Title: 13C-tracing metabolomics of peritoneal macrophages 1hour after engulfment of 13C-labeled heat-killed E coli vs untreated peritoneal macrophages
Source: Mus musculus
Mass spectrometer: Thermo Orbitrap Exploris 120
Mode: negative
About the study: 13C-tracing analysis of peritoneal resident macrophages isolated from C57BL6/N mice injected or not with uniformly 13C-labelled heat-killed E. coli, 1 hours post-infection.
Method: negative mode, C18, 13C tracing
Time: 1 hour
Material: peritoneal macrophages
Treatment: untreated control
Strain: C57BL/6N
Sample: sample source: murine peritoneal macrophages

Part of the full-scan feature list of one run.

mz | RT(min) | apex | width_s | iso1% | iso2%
449.885 | 0.71 | 1.2e5 | 3 | - | -
668.763 | 0.71 | 1.2e5 | 3 | - | -
180.926 | 0.71 | 1.0e5 | 3 | - | -
808.750 | 0.71 | 1.0e5 | 2 | - | -
306.919 | 0.71 | 8.4e4 | 3 | - | -
150.963 | 0.71 | 7.0e4 | 2 | - | -
392.881 | 0.72 | 4.1e5 | 4 | - | -
206.950 | 0.72 | 2.7e5 | 4 | - | -
230.947 | 0.72 | 2.2e5 | 5 | - | -
644.802 | 0.72 | 2.0e5 | 4 | - | -
350.870 | 0.72 | 1.8e5 | 3 | - | -
142.975 | 0.72 | 1.3e5 | 5 | - | -
240.947 | 0.72 | 1.3e5 | 4 | - | -
460.868 | 0.72 | 1.2e5 | 3 | - | -
922.701 | 0.72 | 1.0e5 | 2 | - | -
714.767 | 0.72 | 9.2e4 | 2 | - | -
233.969 | 0.72 | 8.6e4 | 2 | - | -
516.868 | 0.72 | 8.1e4 | 3 | - | -
735.799 | 0.72 | 7.9e4 | 2 | - | -
288.915 | 0.72 | 7.9e4 | 2 | - | -
316.979 | 0.72 | 7.1e4 | 4 | - | -
368.919 | 0.72 | 5.4e5 | 4 | - | -
144.975 | 0.72 | 2.8e5 | 4 | - | -
205.974 | 0.72 | 2.5e5 | 5 | - | -
662.851 | 0.72 | 2.1e5 | 5 | - | -
362.891 | 0.72 | 2.1e5 | 4 | - | -
311.938 | 0.72 | 1.5e5 | 4 | - | -
396.903 | 0.72 | 1.4e5 | 2 | - | -
152.978 | 0.72 | 1.2e5 | 3 | - | -
596.822 | 0.72 | 9.5e4 | 3 | - | -
417.909 | 0.72 | 9.1e4 | 2 | - | -
750.709 | 0.72 | 8.8e4 | 2 | - | -
412.883 | 0.72 | 8.5e4 | 3 | - | -
718.761 | 0.73 | 3.4e5 | 4 | - | -
816.738 | 0.73 | 1.7e5 | 3 | - | -
898.741 | 0.73 | 1.2e5 | 3 | - | -
539.875 | 0.73 | 9.8e4 | 1 | - | -
498.845 | 0.73 | 3.4e5 | 3 | - | -
522.806 | 0.73 | 1.6e5 | 2 | - | -
468.856 | 0.73 | 1.5e5 | 2 | - | -
122.968 | 0.74 | 3.5e5 | 4 | - | -
204.913 | 0.74 | 3.4e5 | 4 | - | -
166.957 | 0.74 | 9.7e4 | 4 | - | -
220.887 | 0.74 | 8.2e4 | 2 | - | -
72.970 | 0.74 | 7.1e4 | 3 | - | -
184.968 | 0.74 | 1.8e5 | 4 | - | -
180.952 | 0.74 | 1.4e5 | 4 | - | -
116.960 | 0.74 | 1.2e5 | 4 | - | -
118.952 | 0.74 | 9.0e4 | 5 | - | -
85.029 | 0.74 | 7.1e4 | 3 | - | -
136.962 | 0.75 | 1.0e5 | 3 | - | -
136.892 | 0.76 | 1.2e5 | 13 | - | -
195.906 | 0.76 | 2.5e5 | 3 | 12 | -
134.895 | 0.77 | 3.4e5 | 2 | - | -
193.963 | 0.77 | 1.6e5 | 3 | - | -
126.965 | 0.78 | 7.4e5 | 4 | - | -
181.009 | 0.78 | 3.8e5 | 4 | - | -
192.911 | 0.78 | 8.7e4 | 5 | - | -
134.895 | 0.79 | 3.4e5 | 1 | - | -
174.992 | 0.79 | 2.1e5 | 4 | - | -
130.087 | 0.79 | 7.8e4 | 3 | - | -
83.025 | 0.80 | 2.5e5 | 4 | - | -
134.895 | 0.81 | 3.1e5 | 13 | - | -
159.015 | 0.81 | 2.1e5 | 2 | 6 | 17
83.025 | 0.82 | 3.2e5 | 1 | - | -
120.032 | 0.82 | 2.1e5 | 2 | - | -
89.024 | 0.82 | 1.7e5 | 1 | - | -
201.026 | 0.82 | 7.9e5 | 4 | 6 | 15
103.040 | 0.83 | 2.4e5 | 2 | - | -
187.010 | 0.83 | 2.3e5 | 8 | 5 | -
193.963 | 0.83 | 1.8e5 | 8 | - | -
160.977 | 0.83 | 1.1e5 | 2 | - | -
202.026 | 0.83 | 1.0e5 | 6 | - | -
83.025 | 0.83 | 3.2e5 | 2 | - | -
126.965 | 0.84 | 6.9e5 | 2 | - | -
120.032 | 0.84 | 2.0e5 | 1 | - | -
89.024 | 0.85 | 1.9e5 | 4 | - | -
173.046 | 0.85 | 1.7e5 | 6 | - | -
126.905 | 0.85 | 1.5e5 | 2 | - | -
127.001 | 0.86 | 2.7e5 | 2 | - | -
160.977 | 0.86 | 1.8e5 | 2 | - | -
234.976 | 0.88 | 7.2e5 | 9 | - | -
126.965 | 0.88 | 6.9e5 | 3 | - | -
202.987 | 0.88 | 4.8e5 | 5 | - | -
194.906 | 0.88 | 6.0e5 | 7 | - | -
103.040 | 0.88 | 2.3e5 | 3 | - | -
234.976 | 0.89 | 7.4e5 | 2 | - | -
120.032 | 0.89 | 2.0e5 | 2 | 7 | -
100.986 | 0.89 | 1.5e5 | 9 | - | -
89.024 | 0.91 | 2.0e5 | 2 | - | -
126.965 | 0.92 | 6.8e5 | 3 | - | -
103.040 | 0.92 | 2.1e5 | 3 | - | -
173.046 | 0.92 | 1.6e5 | 5 | - | -
68.014 | 0.92 | 1.4e5 | 11 | - | -
234.976 | 0.95 | 7.7e5 | 3 | - | -
193.963 | 0.95 | 1.8e5 | 3 | - | -
103.040 | 0.96 | 2.1e5 | 4 | - | -
80.917 | 0.97 | 8.3e5 | 2 | - | -
78.919 | 0.97 | 8.4e5 | 2 | - | -
115.076 | 0.97 | 1.2e5 | 28 | - | -
193.963 | 0.97 | 2.0e5 | 2 | - | -
234.976 | 0.98 | 7.7e5 | 2 | - | -
120.032 | 0.99 | 2.1e5 | 6 | - | -
126.905 | 0.99 | 1.8e5 | 9 | - | -
83.025 | 1.02 | 4.6e5 | 11 | - | -
245.103 | 1.02 | 8.8e4 | 2 | - | -
78.919 | 1.03 | 8.2e5 | 4 | - | -
117.929 | 1.03 | 2.9e5 | 19 | - | -
114.934 | 1.03 | 1.3e5 | 45 | - | -
132.982 | 1.03 | 7.4e5 | 2 | 3 | -
160.977 | 1.03 | 4.6e5 | 2 | - | -
220.960 | 1.03 | 3.7e5 | 4 | 8 | 41
90.971 | 1.03 | 2.8e5 | 3 | - | -
176.970 | 1.03 | 1.6e5 | 2 | - | -
266.933 | 1.03 | 1.4e5 | 2 | - | -
132.944 | 1.03 | 1.3e5 | 3 | - | -
392.965 | 1.03 | 1.3e5 | 2 | - | -
308.944 | 1.03 | 1.2e5 | 2 | - | -
290.971 | 1.03 | 1.2e5 | 1 | - | -
206.950 | 1.03 | 1.2e5 | 2 | - | -
220.996 | 1.03 | 1.2e5 | 2 | - | -
374.992 | 1.03 | 8.6e4 | 2 | - | -
176.934 | 1.03 | 8.4e4 | 4 | - | -
299.006 | 1.03 | 7.7e4 | 15 | - | -
150.955 | 1.03 | 7.6e4 | 3 | - | -
316.979 | 1.03 | 7.5e4 | 22 | - | -
118.966 | 1.03 | 7.4e4 | 2 | - | -
192.965 | 1.04 | 6.2e5 | 3 | 5 | 41
177.968 | 1.04 | 4.3e5 | 1 | - | -
174.955 | 1.04 | 3.7e5 | 2 | - | -
238.969 | 1.04 | 2.9e5 | 2 | 8 | 26
89.024 | 1.04 | 2.0e5 | 5 | - | -
188.972 | 1.04 | 1.6e5 | 2 | - | -
224.923 | 1.04 | 1.5e5 | 2 | - | -
176.950 | 1.04 | 1.4e5 | 3 | - | -
267.931 | 1.04 | 1.3e5 | 2 | - | -
90.934 | 1.04 | 1.3e5 | 4 | - | -
248.961 | 1.04 | 1.2e5 | 2 | - | -
369.925 | 1.04 | 9.9e4 | 2 | - | -
370.923 | 1.04 | 9.9e4 | 2 | - | -
130.965 | 1.04 | 9.7e4 | 2 | - | -
350.954 | 1.04 | 9.3e4 | 2 | - | -
368.927 | 1.04 | 8.1e4 | 2 | - | -
393.963 | 1.04 | 8.0e4 | 2 | - | -
225.921 | 1.04 | 7.9e4 | 2 | - | -
231.979 | 1.04 | 7.8e4 | 2 | 23 | -
332.982 | 1.04 | 7.5e4 | 2 | - | -
193.963 | 1.04 | 5.4e5 | 5 | 5 | -
221.958 | 1.04 | 4.2e5 | 45 | 5 | -
143.916 | 1.04 | 3.0e5 | 4 | - | -
151.953 | 1.04 | 1.8e5 | 5 | - | -
309.942 | 1.04 | 9.6e4 | 2 | - | -
285.904 | 1.04 | 7.7e4 | 2 | - | -
126.965 | 1.05 | 7.2e5 | 3 | - | -
165.019 | 1.05 | 2.6e5 | 2 | 7 | -
121.030 | 1.05 | 1.0e5 | 2 | - | -
256.996 | 1.05 | 9.1e4 | 15 | - | -
232.975 | 1.05 | 7.5e4 | 5 | - | -
129.056 | 1.05 | 5.6e5 | 2 | 7 | -
177.968 | 1.05 | 3.9e5 | 4 | - | -
103.040 | 1.06 | 2.4e5 | 3 | - | -
85.029 | 1.06 | 9.9e4 | 17 | - | -
117.929 | 1.06 | 2.9e5 | 6 | - | -
159.066 | 1.06 | 2.7e5 | 2 | - | -
120.032 | 1.06 | 2.4e5 | 10 | - | -
132.923 | 1.07 | 8.6e4 | 45 | - | -
194.049 | 1.07 | 7.8e4 | 35 | - | -
194.906 | 1.09 | 3.3e5 | 3 | - | -
98.025 | 1.10 | 1.7e5 | 18 | - | -
173.046 | 1.10 | 1.5e5 | 3 | - | -
68.014 | 1.10 | 1.5e5 | 10 | - | -
109.041 | 1.10 | 7.8e4 | 10 | - | -
89.024 | 1.10 | 2.1e5 | 2 | 7 | -
127.040 | 1.10 | 1.8e5 | 2 | - | -
216.854 | 1.10 | 1.1e5 | 15 | - | -
129.019 | 1.10 | 9.1e4 | 17 | - | -
83.050 | 1.10 | 7.0e4 | 2 | - | -
78.919 | 1.10 | 8.3e5 | 1 | - | -
194.906 | 1.10 | 3.8e5 | 19 | - | -
87.009 | 1.10 | 1.1e5 | 5 | - | -
103.040 | 1.11 | 5.2e5 | 5 | 6 | -
174.992 | 1.11 | 3.3e5 | 8 | - | -
126.965 | 1.12 | 7.0e5 | 1 | - | -
127.001 | 1.12 | 2.5e5 | 4 | - | -
177.968 | 1.13 | 3.8e5 | 3 | - | -
96.970 | 1.13 | 5.4e5 | 16 | - | -
89.024 | 1.14 | 2.1e5 | 2 | - | -
143.071 | 1.14 | 1.5e5 | 25 | - | -
126.965 | 1.14 | 6.8e5 | 1 | - | -
235.980 | 1.14 | 8.5e4 | 1 | - | -
68.014 | 1.15 | 1.9e5 | 4 | - | -
126.965 | 1.15 | 6.9e5 | 4 | - | -
177.968 | 1.15 | 3.8e5 | 2 | 7 | -
117.929 | 1.15 | 2.5e5 | 1 | - | -
317.977 | 1.15 | 8.4e4 | 43 | - | -
98.025 | 1.16 | 1.8e5 | 8 | - | -
173.082 | 1.17 | 3.0e5 | 1 | 8 | -
176.950 | 1.17 | 7.7e4 | 6 | - | -
115.051 | 1.18 | 9.9e4 | 42 | - | -
117.929 | 1.19 | 2.5e5 | 4 | - | -
126.905 | 1.19 | 2.0e5 | 11 | - | -
75.009 | 1.19 | 2.3e5 | 26 | - | -
83.025 | 1.20 | 5.9e5 | 22 | - | -
89.024 | 1.20 | 2.2e5 | 2 | - | -
86.025 | 1.21 | 1.1e5 | 48 | - | -
126.965 | 1.21 | 6.9e5 | 1 | - | -
127.001 | 1.21 | 3.2e5 | 5 | - | -
120.032 | 1.21 | 2.1e5 | 1 | - | -
99.007 | 1.22 | 1.3e5 | 1 | - | -
126.965 | 1.23 | 6.9e5 | 2 | - | -
134.895 | 1.24 | 2.7e5 | 12 | - | -
89.024 | 1.24 | 2.2e5 | 3 | - | -
112.986 | 1.24 | 1.4e5 | 32 | - | -
117.929 | 1.24 | 2.5e5 | 5 | - | -
121.030 | 1.25 | 1.8e5 | 3 | 9 | -
68.014 | 1.25 | 1.8e5 | 5 | - | -
129.056 | 1.26 | 1.6e5 | 2 | - | -
93.021 | 1.26 | 1.3e5 | 6 | - | -
89.024 | 1.26 | 2.3e5 | 1 | - | -
98.025 | 1.27 | 1.8e5 | 9 | - | -
126.965 | 1.28 | 6.9e5 | 2 | - | -
127.001 | 1.28 | 3.5e5 | 4 | - | -
89.024 | 1.28 | 2.1e5 | 1 | - | -
177.968 | 1.29 | 3.9e5 | 2 | 6 | -
74.025 | 1.29 | 1.2e5 | 2 | - | -
126.905 | 1.30 | 2.1e5 | 6 | - | -
117.929 | 1.31 | 2.6e5 | 2 | - | -
72.009 | 1.31 | 7.0e4 | 48 | - | -
96.970 | 1.31 | 4.7e5 | 14 | - | -
103.040 | 1.31 | 2.9e5 | 9 | - | -
127.001 | 1.32 | 3.4e5 | 5 | - | -
120.032 | 1.32 | 2.2e5 | 8 | - | -
126.905 | 1.32 | 2.1e5 | 2 | - | -
89.024 | 1.32 | 2.1e5 | 4 | - | -
112.986 | 1.32 | 1.5e5 | 5 | - | -
99.007 | 1.33 | 1.3e5 | 1 | - | -
126.965 | 1.34 | 7.0e5 | 4 | - | -
177.968 | 1.34 | 3.8e5 | 2 | 6 | -
103.040 | 1.34 | 2.8e5 | 2 | - | -
68.014 | 1.35 | 1.6e5 | 8 | - | -
93.021 | 1.35 | 1.3e5 | 6 | - | -
177.968 | 1.37 | 3.9e5 | 4 | - | -
194.906 | 1.38 | 2.8e5 | 6 | - | -
89.024 | 1.38 | 2.2e5 | 1 | - | -
112.986 | 1.39 | 1.2e5 | 2 | - | -
127.001 | 1.40 | 3.7e5 | 4 | - | -
121.030 | 1.40 | 1.0e5 | 8 | - | -
89.024 | 1.40 | 2.3e5 | 2 | - | -
126.905 | 1.40 | 2.0e5 | 5 | - | -
129.056 | 1.40 | 1.6e5 | 2 | - | -
126.965 | 1.41 | 6.8e5 | 5 | - | -
134.895 | 1.41 | 2.7e5 | 11 | - | -
194.049 | 1.41 | 7.8e4 | 13 | - | -
117.929 | 1.42 | 2.4e5 | 2 | - | -
115.076 | 1.42 | 1.0e5 | 2 | - | -
271.940 | 1.42 | 8.1e4 | 39 | - | -
74.025 | 1.42 | 1.4e5 | 31 | - | -
89.024 | 1.42 | 2.3e5 | 3 | - | -
96.960 | 1.42 | 1.2e5 | 25 | - | -
187.098 | 1.43 | 3.8e5 | 2 | 11 | -
126.965 | 1.45 | 6.9e5 | 1 | - | -
98.025 | 1.45 | 1.8e5 | 3 | - | -
126.905 | 1.46 | 2.0e5 | 5 | - | -
177.968 | 1.46 | 3.7e5 | 3 | 7 | -
194.906 | 1.48 | 3.1e5 | 4 | - | -
117.929 | 1.48 | 2.5e5 | 4 | - | -
89.024 | 1.49 | 2.6e5 | 2 | 5 | -
126.965 | 1.49 | 7.0e5 | 2 | - | -
127.001 | 1.49 | 4.1e5 | 10 | - | -
129.056 | 1.49 | 1.7e5 | 1 | - | -
68.014 | 1.49 | 1.5e5 | 2 | - | -
115.076 | 1.49 | 1.1e5 | 6 | - | -
96.960 | 1.49 | 1.0e5 | 22 | - | -
78.919 | 1.51 | 8.3e5 | 1 | - | -
177.968 | 1.51 | 3.8e5 | 1 | - | -
94.981 | 1.52 | 9.2e4 | 20 | - | -
96.970 | 1.53 | 2.5e5 | 2 | - | -
126.965 | 1.54 | 7.3e5 | 4 | - | -
115.076 | 1.54 | 1.1e5 | 8 | - | -
121.030 | 1.54 | 9.3e4 | 3 | 15 | -
134.895 | 1.54 | 2.6e5 | 8 | - | -
177.968 | 1.55 | 3.8e5 | 4 | - | -
194.906 | 1.56 | 2.9e5 | 8 | - | -
89.024 | 1.56 | 2.4e5 | 4 | - | -
126.905 | 1.56 | 1.8e5 | 19 | - | -
98.025 | 1.57 | 1.4e5 | 1 | - | -
96.970 | 1.57 | 1.7e5 | 6 | - | -
68.014 | 1.58 | 1.4e5 | 5 | - | -
126.965 | 1.60 | 6.8e5 | 2 | - | -
194.049 | 1.60 | 7.3e4 | 11 | - | -
127.001 | 1.60 | 4.0e5 | 3 | - | -
121.030 | 1.60 | 9.6e4 | 4 | - | -
98.025 | 1.61 | 1.6e5 | 20 | - | -
173.046 | 1.61 | 1.3e5 | 21 | - | -
171.103 | 1.63 | 1.2e5 | 13 | - | -
116.972 | 1.64 | 9.0e4 | 20 | - | -
86.025 | 1.64 | 9.6e4 | 14 | - | -
143.071 | 1.66 | 1.3e5 | 7 | 11 | -
78.919 | 1.67 | 8.4e5 | 3 | - | -
103.040 | 1.67 | 7.9e5 | 2 | 3 | -
177.968 | 1.67 | 3.9e5 | 11 | - | -
185.082 | 1.67 | 1.9e5 | 1 | - | -
95.025 | 1.67 | 8.2e4 | 6 | - | -
215.056 | 1.68 | 8.0e4 | 2 | - | -
213.077 | 1.68 | 6.1e5 | 1 | 11 | -
203.092 | 1.68 | 2.9e5 | 12 | 12 | -
228.096 | 1.68 | 9.2e4 | 3 | - | -
115.051 | 1.68 | 8.5e4 | 8 | - | -
245.103 | 1.69 | 7.8e5 | 1 | 12 | -
259.082 | 1.69 | 1.9e5 | 2 | - | -
68.014 | 1.69 | 1.6e5 | 4 | - | -
199.007 | 1.69 | 1.3e5 | 1 | - | -
229.072 | 1.69 | 9.9e4 | 3 | - | -
182.046 | 1.69 | 8.4e4 | 1 | - | -
345.028 | 1.69 | 7.9e4 | 1 | - | -
121.030 | 1.69 | 3.5e5 | 2 | 10 | -
241.072 | 1.69 | 2.0e5 | 1 | - | -
145.087 | 1.70 | 3.6e5 | 1 | - | -
164.072 | 1.70 | 1.6e5 | 1 | - | -
161.082 | 1.70 | 7.1e4 | 2 | - | -
229.108 | 1.70 | 7.5e5 | 2 | 13 | -
83.025 | 1.70 | 5.1e5 | 18 | - | -
247.119 | 1.70 | 3.7e5 | 1 | - | -
137.024 | 1.70 | 1.5e5 | 1 | - | -
186.114 | 1.70 | 1.3e5 | 1 | - | -
97.041 | 1.70 | 1.1e5 | 15 | - | -
109.041 | 1.70 | 9.4e4 | 5 | - | -
267.088 | 1.70 | 8.3e4 | 2 | - | -
242.111 | 1.70 | 7.2e4 | 3 | - | -
239.093 | 1.71 | 1.7e5 | 2 | - | -
165.019 | 1.71 | 1.5e5 | 1 | - | -
204.124 | 1.71 | 1.3e5 | 1 | - | -
199.098 | 1.71 | 6.2e5 | 2 | 11 | -
155.108 | 1.71 | 1.4e5 | 1 | - | -
159.103 | 1.72 | 4.2e5 | 4 | - | -
179.035 | 1.72 | 8.3e4 | 2 | - | -
85.029 | 1.72 | 4.6e5 | 1 | - | -
213.012 | 1.73 | 4.2e5 | 1 | 25 | -
233.103 | 1.73 | 1.4e5 | 6 | - | -
185.028 | 1.73 | 2.3e5 | 1 | - | -
216.096 | 1.73 | 1.4e5 | 2 | - | -
283.083 | 1.73 | 1.4e5 | 1 | - | -
118.016 | 1.74 | 8.2e4 | 4 | - | -
256.091 | 1.74 | 7.3e4 | 2 | - | -
503.214 | 1.74 | 1.1e5 | 3 | - | -
357.119 | 1.74 | 9.2e4 | 4 | - | -
178.067 | 1.74 | 7.3e4 | 1 | - | -
182.009 | 1.74 | 4.8e5 | 1 | - | -
157.087 | 1.74 | 3.9e5 | 5 | - | -
153.092 | 1.74 | 2.7e5 | 1 | - | -
381.155 | 1.74 | 9.2e4 | 2 | - | -
255.124 | 1.75 | 4.9e5 | 12 | - | -
165.056 | 1.75 | 3.2e5 | 2 | - | -
231.160 | 1.75 | 3.2e5 | 2 | - | -
353.160 | 1.75 | 1.7e5 | 3 | - | -
309.134 | 1.75 | 1.1e5 | 1 | - | -
335.171 | 1.75 | 1.0e5 | 4 | - | -
457.172 | 1.75 | 1.0e5 | 2 | - | -
445.172 | 1.75 | 9.7e4 | 4 | - | -
397.151 | 1.75 | 9.3e4 | 2 | - | -
203.056 | 1.75 | 8.0e4 | 2 | - | -
367.140 | 1.75 | 7.9e4 | 2 | - | -
501.198 | 1.75 | 7.5e4 | 2 | - | -
295.122 | 1.75 | 8.1e5 | 1 | 14 | -
213.113 | 1.75 | 4.7e5 | 5 | - | -
293.107 | 1.75 | 3.0e5 | 2 | - | -
231.124 | 1.75 | 2.2e5 | 4 | - | -
219.087 | 1.75 | 1.8e5 | 13 | - | -
411.202 | 1.75 | 1.6e5 | 3 | - | -
517.229 | 1.75 | 1.5e5 | 1 | - | -
411.166 | 1.75 | 1.4e5 | 2 | - | -
499.219 | 1.75 | 1.2e5 | 2 | - | -
427.161 | 1.75 | 1.2e5 | 3 | - | -
439.197 | 1.75 | 1.1e5 | 2 | - | -
455.229 | 1.75 | 1.1e5 | 2 | - | -
455.193 | 1.75 | 1.1e5 | 2 | - | -
425.182 | 1.75 | 1.1e5 | 2 | - | -
453.213 | 1.75 | 1.0e5 | 2 | - | -
485.203 | 1.75 | 9.8e4 | 2 | - | -
403.234 | 1.75 | 9.5e4 | 2 | - | -
300.153 | 1.75 | 8.1e4 | 3 | - | -
335.135 | 1.75 | 7.9e4 | 2 | - | -
497.203 | 1.75 | 7.9e4 | 2 | - | -
515.214 | 1.75 | 7.5e4 | 2 | - | -
395.171 | 1.75 | 7.1e4 | 2 | - | -
180.046 | 1.75 | 7.0e4 | 2 | - | -
214.145 | 1.76 | 4.9e5 | 1 | - | -
347.135 | 1.76 | 4.6e5 | 3 | 16 | -
183.103 | 1.76 | 3.7e5 | 3 | - | -
263.150 | 1.76 | 2.0e5 | 2 | - | -
205.145 | 1.76 | 1.8e5 | 2 | - | -
391.161 | 1.76 | 1.6e5 | 8 | - | -
441.213 | 1.76 | 1.5e5 | 4 | - | -
485.239 | 1.76 | 1.4e5 | 3 | - | -
405.049 | 1.76 | 1.2e5 | 2 | - | -
441.177 | 1.76 | 1.2e5 | 3 | - | -
543.245 | 1.76 | 1.1e5 | 2 | - | -
483.224 | 1.76 | 1.1e5 | 2 | - | -
367.176 | 1.76 | 1.1e5 | 2 | - | -
385.223 | 1.76 | 1.1e5 | 2 | - | -
